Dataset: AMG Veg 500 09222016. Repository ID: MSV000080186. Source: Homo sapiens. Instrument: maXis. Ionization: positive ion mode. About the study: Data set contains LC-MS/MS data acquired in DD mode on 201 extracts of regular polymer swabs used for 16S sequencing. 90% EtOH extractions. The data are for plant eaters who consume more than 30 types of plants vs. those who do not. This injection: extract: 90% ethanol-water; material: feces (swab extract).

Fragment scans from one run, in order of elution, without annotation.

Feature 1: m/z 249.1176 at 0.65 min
91.0505(38),132.0430(51),135.0474(55),146.0686(43),148.0444(41),161.0164(37),161.0645(150),162.0662(43),163.0292(76),166.0037(30),171.0291(36),181.0398(76),183.0824(110),189.0427(55),194.0988(27),196.9540(34),205.0915(101),207.0205(34),207.0524(56),213.0915(46),224.9415(26),227.1113(129),228.9306(32),233.0679(78),235.1157(44),242.9661(36),245.9735(46),249.1171(999)

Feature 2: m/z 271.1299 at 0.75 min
100.9836(76),107.0523(80),111.0732(108),117.0716(63),127.0004(63),132.0515(87),134.0926(165),139.0509(139),140.0283(95),160.0674(165),163.0294(137),170.1086(65),181.0365(132),182.1156(65),183.0766(85),196.0893(102),205.0878(111),205.1621(74),207.0564(195),220.0749(106),226.8983(69),233.0110(80),233.0730(119),247.2204(87),251.0772(256),252.0864(78),256.1153(69),271.1320(999)

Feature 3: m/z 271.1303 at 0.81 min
81.0327(51),89.0551(41),97.0996(45),118.9977(41),133.0855(64),133.1027(42),139.0054(54),139.0502(38),148.0525(67),155.0227(47),161.0669(134),163.0274(229),164.0329(40),172.0112(46),172.9878(46),174.0721(37),177.0465(47),181.0346(59),189.0441(61),207.0527(295),225.0588(86),227.0987(49),241.1545(64),250.0141(50),251.0798(247),251.1674(54),253.0728(41),271.1296(999)

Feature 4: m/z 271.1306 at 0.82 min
112.0295(50),121.0349(44),126.0896(53),133.0161(54),147.0796(44),159.9236(56),161.0670(139),163.0292(165),164.0368(42),169.0203(49),169.9848(46),174.0775(45),181.0355(210),189.0418(102),195.1074(46),205.0891(50),207.0534(225),208.0575(61),223.9094(44),225.0527(54),227.0716(62),227.1187(46),233.0705(126),247.0509(45),251.0759(102),253.0976(62),265.0400(90),271.1286(999)

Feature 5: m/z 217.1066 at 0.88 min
101.0596(95),111.0410(311),113.9634(108),114.0568(118),127.0741(102),128.9508(115),129.9778(92),131.9750(98),137.1093(177),143.0461(85),154.9432(79),155.0649(200),156.0827(151),156.9661(105),158.9923(98),163.0214(85),166.9990(92),171.0958(88),173.0797(737),175.0107(88),181.0937(105),183.0768(157),193.0185(239),199.0937(79),217.1069(999)

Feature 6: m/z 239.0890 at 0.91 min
90.9466(128),112.9864(120),113.9597(105),116.0699(139),128.9991(101),144.0785(60),145.9789(113),163.0263(101),172.9916(94),174.0414(109),188.9315(116),193.9259(75),199.0073(90),202.0972(94),204.9377(71),213.9242(101),216.0277(267),216.9349(161),233.0707(109),234.0075(71),235.0391(53),239.0861(999)

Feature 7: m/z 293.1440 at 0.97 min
109.0266(57),129.0357(53),133.0869(148),139.0518(137),141.0477(68),145.0167(137),147.1048(59),154.0751(62),156.0958(57),158.9796(76),161.0686(60),174.0775(64),176.0451(55),189.0437(78),195.0536(57),202.1064(137),203.9349(50),204.9474(124),207.0561(103),210.0522(55),210.1324(71),227.0270(60),235.1412(48),240.1130(71),249.0626(53),251.0837(101),284.1389(60),293.1430(999)

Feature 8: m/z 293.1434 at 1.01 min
86.9743(57),100.9927(52),133.9780(54),139.0473(49),145.0200(78),161.0163(68),161.0639(120),163.0016(104),163.0264(102),164.0323(57),164.9828(55),166.0773(58),168.9204(57),169.1036(52),181.0382(185),203.0091(49),205.0899(58),207.0434(45),227.1087(68),233.0714(44),249.1204(91),251.0952(60),252.0788(55),271.1381(52),275.9258(49),277.0973(203),288.0014(52),293.1413(999)

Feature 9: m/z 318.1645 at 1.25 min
83.0874(55),89.0603(279),90.0619(92),95.0830(60),102.0688(113),123.0427(60),165.9684(76),168.1065(78),179.0679(120),190.0704(110),195.9786(60),207.0228(60),215.0582(71),229.1080(134),234.9940(85),239.8836(110),245.0487(64),250.0569(74),252.1507(81),253.0898(94),267.8810(60),277.9178(58),292.8707(51),299.1842(58),311.0797(81),316.1539(210),316.6626(295),318.1690(999)

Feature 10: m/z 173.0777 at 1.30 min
97.9892(135),102.9707(110),103.9500(126),122.0237(139),130.9680(97),132.0029(291),136.1021(173),136.1801(51),138.0662(131),145.0789(177),149.9374(105),150.0130(354),150.0775(160),151.0206(261),155.9761(148),161.0795(148),173.0782(999)

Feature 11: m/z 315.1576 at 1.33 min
85.0985(57),86.0944(89),89.0598(185),116.0795(83),133.0918(105),144.0044(81),152.0473(100),155.0245(89),163.0256(111),179.0199(66),181.0397(120),205.0925(92),207.0548(342),215.0587(74),218.0978(72),225.0579(144),226.0991(90),233.0720(146),251.0812(299),252.0852(55),258.1054(66),265.1339(68),277.0991(94),285.1065(55),286.2815(68),288.9443(96),313.3280(52),315.1548(999)

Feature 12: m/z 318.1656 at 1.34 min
89.0594(80),133.0845(47),135.0438(40),146.9985(47),155.0654(40),163.0016(35),164.0304(47),166.1003(36),192.9888(23),193.0774(24),195.0621(28),206.0357(29),207.0561(46),212.0928(35),216.1056(22),245.0162(55),248.9173(45),255.2320(89),263.9049(36),275.8930(39),278.1004(53),283.1028(48),295.8867(22),298.1061(40),298.1338(29),315.2224(22),316.1461(46),318.1633(999)

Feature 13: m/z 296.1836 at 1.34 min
80.0545(61),84.0789(45),86.0564(61),87.0455(117),89.0603(999),95.0142(40),95.0873(48),102.0682(45),107.0704(39),111.0725(69),112.9486(21),121.0640(53),124.0821(191),133.0818(116),134.0875(64),142.0879(31),153.1015(61),177.1136(246),209.0554(77),213.1223(51),217.8807(56),221.1389(40),241.9555(51),243.8388(22),260.0160(58),267.0218(34),276.2190(74),283.1721(40)

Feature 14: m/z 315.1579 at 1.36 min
87.0446(62),89.0632(96),102.0687(54),144.0787(90),145.0781(39),158.0903(62),161.0660(143),163.0282(166),163.1423(39),178.0376(39),181.0395(132),183.0787(120),193.0404(67),200.9756(50),207.0535(170),233.0673(54),239.1988(44),249.1203(39),251.0797(249),253.2110(50),277.0924(93),282.0106(41),291.9024(76),292.8985(44),293.1339(57),313.2186(50),313.2435(56),315.1595(999)

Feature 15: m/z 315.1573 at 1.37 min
81.0314(39),89.0648(36),127.0415(41),129.0500(48),130.1071(49),132.1080(40),139.0517(46),163.0291(139),171.0029(42),188.1026(39),189.0417(64),203.0033(48),204.0626(43),207.0549(66),211.0857(50),218.0933(56),233.0659(71),251.0810(83),253.0695(35),271.7208(41),274.8853(38),276.0824(50),277.0984(39),293.1501(46),295.0742(35),295.1107(83),313.2429(94),315.1570(999)

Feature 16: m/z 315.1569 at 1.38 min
104.0551(61),122.0621(86),132.1032(45),133.0829(114),139.0532(78),144.0832(44),163.0276(94),163.0970(52),174.0696(42),181.0423(139),182.9492(70),189.0441(52),196.0845(58),198.8143(45),205.0903(55),207.0580(223),225.0640(44),233.0691(178),234.0655(55),251.0775(184),251.1024(69),255.8482(48),277.0913(114),277.9826(53),282.9022(64),291.0424(50),291.9049(105),315.1577(999)

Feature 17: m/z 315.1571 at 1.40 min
89.0596(35),126.0431(29),132.1063(24),133.0847(18),149.0616(23),152.0606(22),156.1342(17),166.0892(77),170.0709(18),175.1026(21),179.0228(17),183.1512(18),188.1038(18),189.0390(28),196.0848(22),205.0910(18),207.0556(49),210.1161(24),225.0602(23),233.0752(50),251.0770(56),252.0827(28),277.0947(34),291.8958(26),297.1531(17),313.1248(22),313.2248(18),315.1569(999)

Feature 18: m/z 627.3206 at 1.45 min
90.0616(11),145.0131(12),205.1070(13),288.0464(14),292.9352(13),308.0644(16),311.1046(19),316.0533(11),318.0540(16),319.1338(14),322.1323(16),349.1749(20),354.3428(19),385.4452(17),402.0118(18),475.3088(11),496.7907(16),539.7974(14),569.3109(153),570.3200(55),571.3236(15),597.1909(14),605.0894(10),606.3562(24),607.2581(12),608.1185(11),625.3278(12),627.3210(999)

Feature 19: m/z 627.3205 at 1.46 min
133.0869(25),161.0224(10),210.1438(13),215.0617(9),240.1535(10),292.1097(9),311.1865(11),338.2059(10),352.2034(14),378.9078(10),381.1293(10),389.0845(12),428.0489(10),430.8880(12),441.2915(11),452.1767(12),476.0137(13),487.4872(11),555.9119(17),569.3102(122),570.3214(46),571.3124(21),583.0746(10),599.9226(9),606.2249(13),611.3406(13),620.3539(10),627.3199(999)

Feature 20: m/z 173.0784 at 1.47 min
112.9552(145),115.9995(206),141.9577(133),144.9815(122),148.9793(103),149.9456(111),150.0135(286),150.0816(183),156.9615(160),167.9508(252),173.0790(999)

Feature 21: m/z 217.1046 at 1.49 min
81.0709(64),87.0451(119),108.9065(217),111.0437(145),128.9515(123),174.0322(149),177.0654(136),190.9684(55),191.1302(55),217.1051(999)

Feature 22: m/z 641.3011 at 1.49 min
85.1041(17),171.0449(13),247.2274(17),276.0875(13),290.8237(21),313.2012(16),327.8395(16),357.2305(12),363.1276(15),364.8848(19),379.1250(22),475.0904(14),477.2165(17),507.1311(11),513.1857(17),525.2260(14),525.2731(27),526.3026(13),539.2645(12),546.3067(11),562.9979(28),564.8207(21),568.4833(12),576.0763(14),583.2951(260),584.2992(113),585.2935(20),641.3011(999)

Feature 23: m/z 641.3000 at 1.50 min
103.0403(14),116.0673(13),147.0674(21),240.0794(18),308.8494(14),315.9411(15),319.8523(14),355.9928(28),389.2122(14),395.3407(13),422.3677(16),422.7924(16),423.4491(21),456.4372(13),525.2892(68),526.2891(17),527.2905(15),554.5966(15),554.9427(13),561.2075(14),572.0994(14),583.2943(296),584.2941(81),585.2948(40),602.0529(14),620.3133(30),621.3110(18),641.2990(999)

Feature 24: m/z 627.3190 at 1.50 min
89.0593(27),137.0448(26),147.0666(36),185.0074(28),266.8422(23),271.1577(24),274.9691(17),324.1750(27),330.9456(19),380.1567(29),420.3856(32),470.6930(14),472.2255(28),534.5458(19),534.6735(11),549.2115(28),551.4802(14),563.3352(19),569.3182(205),570.3253(49),572.5214(13),583.3727(21),589.0098(15),591.3759(27),611.3282(31),621.9814(11),622.7707(15),627.3229(999)

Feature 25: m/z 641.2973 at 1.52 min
87.0432(11),104.0429(16),182.0067(14),247.1088(10),254.1611(11),272.1832(12),331.1750(16),345.1513(9),349.1844(8),353.8529(12),400.0973(12),402.3198(16),449.1930(11),467.8705(9),475.6908(9),479.6706(14),483.7806(10),525.2895(61),526.2922(20),547.5242(10),582.6373(19),583.2912(305),584.2922(56),585.2936(20),630.6948(14),638.3472(10),639.4149(9),641.2980(999)

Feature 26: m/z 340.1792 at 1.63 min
87.1008(34),89.0607(102),100.9896(47),111.0740(58),124.0821(43),133.0799(32),141.0200(44),153.9532(40),160.9483(48),163.0268(37),163.1485(42),167.0952(40),173.0251(53),177.1104(34),182.0606(37),207.0622(67),248.9408(40),251.1339(43),267.9160(48),275.8671(69),286.1381(39),286.8714(38),293.0735(43),311.1763(32),316.8519(30),338.2407(50),338.6772(40),340.1798(999)

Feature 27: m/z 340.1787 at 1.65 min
87.0414(28),107.0684(38),141.1182(37),155.9831(24),156.0823(36),166.0878(39),177.0561(36),179.0089(27),181.0745(26),191.0766(25),207.0913(43),238.8688(30),252.0831(27),263.1202(38),266.8553(33),267.1128(30),276.8681(34),283.1273(36),294.0006(23),295.1901(42),307.1393(25),313.2084(28),315.1770(36),315.8830(26),322.1629(35),323.2908(21),338.1675(155),340.1802(999)

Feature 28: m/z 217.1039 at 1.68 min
96.0923(149),127.0740(118),129.9913(46),133.9221(67),146.9770(91),179.1161(61),217.1054(999)

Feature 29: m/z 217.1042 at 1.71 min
139.0527(145),169.9508(103),173.0870(115),200.9238(118),212.9505(42),215.0830(103),217.1059(999)

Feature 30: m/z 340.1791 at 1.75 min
80.0515(23),89.0587(42),109.0655(26),115.9435(30),123.1134(24),133.0876(22),144.0751(24),146.0907(30),157.8006(23),163.0953(23),166.0855(29),175.0099(20),181.0364(20),188.0239(20),191.9408(31),192.8596(19),198.1125(21),209.1066(26),218.1204(22),241.0613(31),253.0860(24),284.7275(19),315.1565(24),315.9256(42),331.2266(33),338.1682(75),338.6700(23),340.1777(999)

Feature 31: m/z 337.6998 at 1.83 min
84.9626(248),89.0569(490),102.9725(254),116.9698(230),116.9821(230),128.9994(223),133.0854(242),144.0810(354),153.0806(236),155.9952(298),166.0881(323),181.0376(323),183.0312(267),183.0766(329),188.0961(310),191.0425(261),196.0191(223),196.0858(323),207.0552(999),221.1366(323),233.0700(428),251.0837(347),259.0895(230),285.6858(254),309.1816(236),315.1582(242),321.0837(236),321.1154(298)

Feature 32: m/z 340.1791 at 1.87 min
83.0486(14),89.0604(30),102.9957(12),124.0788(17),130.0550(13),131.0535(17),133.0857(12),136.0732(13),144.0725(12),166.1216(12),172.0584(20),177.1013(16),185.0308(23),192.9411(15),207.0547(18),214.0340(21),214.1258(14),256.0469(14),272.9161(16),275.1537(13),283.8477(13),289.1464(13),300.0620(15),323.1185(16),326.2062(22),331.1917(15),338.1683(42),340.1795(999)

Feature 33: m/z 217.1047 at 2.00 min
88.9911(120),130.0653(79),158.9197(45),160.9780(148),184.0751(137),199.1391(165),200.9388(72),202.9638(79),217.1044(999)

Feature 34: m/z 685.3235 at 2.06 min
75.0458(19),130.0676(23),248.0423(19),281.1435(19),288.0424(31),404.8457(31),428.0624(24),443.1653(26),467.4575(35),516.8699(31),517.2008(21),536.5577(39),542.2676(23),543.9375(29),569.3191(57),579.5313(24),604.1077(21),612.4527(31),618.9606(28),625.9922(23),627.3173(159),628.3246(77),644.4324(19),677.0306(19),681.3842(21),682.3724(42),682.4098(25),685.3221(999)

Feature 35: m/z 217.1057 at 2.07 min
103.0019(74),116.9682(65),124.0876(92),129.1003(99),162.0043(126),167.9763(111),184.0300(99),187.9193(71),208.0893(139),217.1025(999)

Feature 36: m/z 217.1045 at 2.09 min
74.9298(61),90.9034(83),111.0390(75),167.9435(97),169.9529(116),170.0779(66),176.9785(91),198.9062(86),207.1123(100),217.1041(999)

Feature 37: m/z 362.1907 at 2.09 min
89.0551(35),109.0994(31),128.0616(28),133.0847(70),140.0844(53),142.0507(33),148.9883(28),173.0804(44),193.0686(25),193.0952(27),202.0892(28),204.0721(42),220.1158(38),224.8975(30),242.1038(27),244.1088(27),245.0604(28),249.0517(35),257.1934(25),263.0509(28),326.0956(24),340.2250(45),343.1985(27),345.9780(45),359.6917(80),360.1790(26),360.6880(39),362.1903(999)

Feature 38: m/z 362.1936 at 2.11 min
89.0587(79),90.0655(57),100.0773(68),102.0681(73),107.0297(44),108.0902(42),133.0836(121),144.0781(59),155.0972(42),164.0673(39),166.0955(94),177.0865(37),179.1160(41),180.9576(41),208.9802(46),221.0075(42),229.1483(53),236.8948(42),239.9906(40),255.0771(48),268.7916(41),286.8607(44),304.2755(40),305.3560(44),317.0601(35),332.8459(42),359.6945(68),362.1908(999)

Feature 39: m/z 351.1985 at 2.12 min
80.0538(115),81.0697(97),89.0583(999),113.0576(106),117.9428(88),120.0818(176),121.0667(97),121.0968(112),133.0866(452),143.0938(138),144.0767(561),145.0523(118),147.0320(94),166.0904(123),175.0895(85),177.1111(147),182.0776(82),221.1348(491),227.2028(100),235.0462(138),243.1486(170),247.1163(94),250.1569(235),261.0383(79),271.1626(144),283.1693(91),335.1526(103),349.1978(82)

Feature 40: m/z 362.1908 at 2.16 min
89.0582(76),90.0644(13),103.9655(9),105.0343(14),122.0627(10),133.0840(63),135.0968(9),144.0762(17),149.0406(10),155.0985(12),159.0511(14),160.0741(10),166.0857(20),172.1110(10),174.0800(9),177.1120(46),178.1187(10),205.1349(10),210.0600(10),275.1537(9),283.1770(27),318.0368(10),357.2167(11),359.6841(45),360.1407(17),360.1932(18),360.6853(26),362.1912(999)

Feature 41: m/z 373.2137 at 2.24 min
80.0541(76),89.0598(999),90.0628(63),91.0684(58),102.0672(49),103.0421(95),119.0546(56),129.0567(95),133.0847(563),142.0911(58),143.0651(50),144.0751(465),155.0924(79),166.0899(122),168.1068(64),174.1304(46),177.1094(305),188.0995(46),193.1089(59),214.0460(49),221.1378(136),235.1130(50),245.0908(47),261.1302(77),311.3009(61),313.1377(45),371.1351(96),371.2286(45)

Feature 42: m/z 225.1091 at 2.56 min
147.0785(258),150.0894(319),194.0862(215),195.0881(293),225.1103(999)

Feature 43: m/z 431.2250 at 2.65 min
79.0530(63),80.0532(190),89.0598(119),109.1022(66),121.0652(85),121.1021(58),137.0454(96),152.0834(89),161.0133(82),167.0813(55),177.1091(63),177.1597(55),189.1189(55),194.1137(58),220.0887(64),232.1332(55),235.1494(61),238.1457(71),241.1531(61),255.1822(71),256.1567(96),268.1404(56),283.1081(60),363.1603(60),380.7548(66),429.2135(75),429.2690(88),431.2279(999)

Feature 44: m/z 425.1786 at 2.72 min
93.0678(87),117.0716(58),117.0909(130),145.1087(109),148.0925(58),155.1164(71),157.1062(58),160.9878(82),163.1151(66),165.1274(82),175.1255(77),177.1128(64),179.9279(80),189.1117(87),199.0760(72),205.1579(61),214.2411(63),233.0524(59),233.1625(117),236.1096(101),244.1734(72),269.1887(80),285.0777(59),360.2222(111),365.1645(133),401.1736(59),423.2344(66),425.1774(999)

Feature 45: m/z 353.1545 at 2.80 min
83.0867(74),91.0571(131),107.0533(138),118.0723(77),119.0778(103),121.0645(184),130.0646(171),132.0816(129),143.1039(127),145.1030(74),146.0610(76),151.1108(133),159.0889(118),170.0612(72),171.1178(81),189.0822(118),206.1053(72),220.0962(72),235.1317(96),249.9402(74),266.0869(77),278.0996(85),294.1322(96),334.1445(109),336.1957(96),351.1736(105),351.2072(133),353.1596(999)

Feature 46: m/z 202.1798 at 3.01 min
115.9740(27),127.0407(32),156.1733(42),160.0874(29),174.1850(278),184.1441(25),184.1688(100),202.1776(999)

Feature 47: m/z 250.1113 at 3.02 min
93.0702(35),107.0830(65),116.9883(40),119.0866(42),132.0585(75),134.0445(235),135.0502(73),139.0194(65),149.9940(25),150.1348(77),152.0539(60),154.9385(85),162.0275(77),171.9693(71),179.0074(62),179.0836(44),182.0494(914),194.0474(77),223.0690(71),241.1022(62),250.1133(999)

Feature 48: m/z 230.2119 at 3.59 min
131.0736(18),153.0542(23),184.2073(43),201.9865(25),202.2147(585),202.8706(34),203.2217(156),212.1976(281),230.2126(999)

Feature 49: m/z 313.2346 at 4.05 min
80.9842(15),84.0818(43),86.0928(35),95.0866(35),99.0798(16),99.1184(14),112.0741(218),113.0790(42),115.0535(51),128.0639(18),131.0515(44),135.0431(43),138.0865(16),141.0684(281),153.1149(17),164.1051(52),169.0661(177),197.0546(41),198.0549(16),199.0766(56),226.0909(19),227.0698(264),228.0728(45),231.1648(14),239.2378(20),268.2752(20),277.2224(18),313.2345(999)

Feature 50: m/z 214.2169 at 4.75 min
85.0627(130),99.0790(54),189.9616(94),214.2168(999)

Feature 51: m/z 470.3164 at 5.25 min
81.0703(11),83.0876(15),85.1011(32),89.0611(55),90.0639(19),95.0846(53),97.1005(25),109.1012(28),119.0827(13),121.0695(17),133.0854(93),135.0905(10),144.0751(16),156.0788(15),166.0933(18),175.1478(15),177.1111(17),188.1061(10),233.2229(25),239.2407(22),240.2483(11),283.2621(999),284.2652(163),285.2694(15),291.2756(19),467.3012(18)
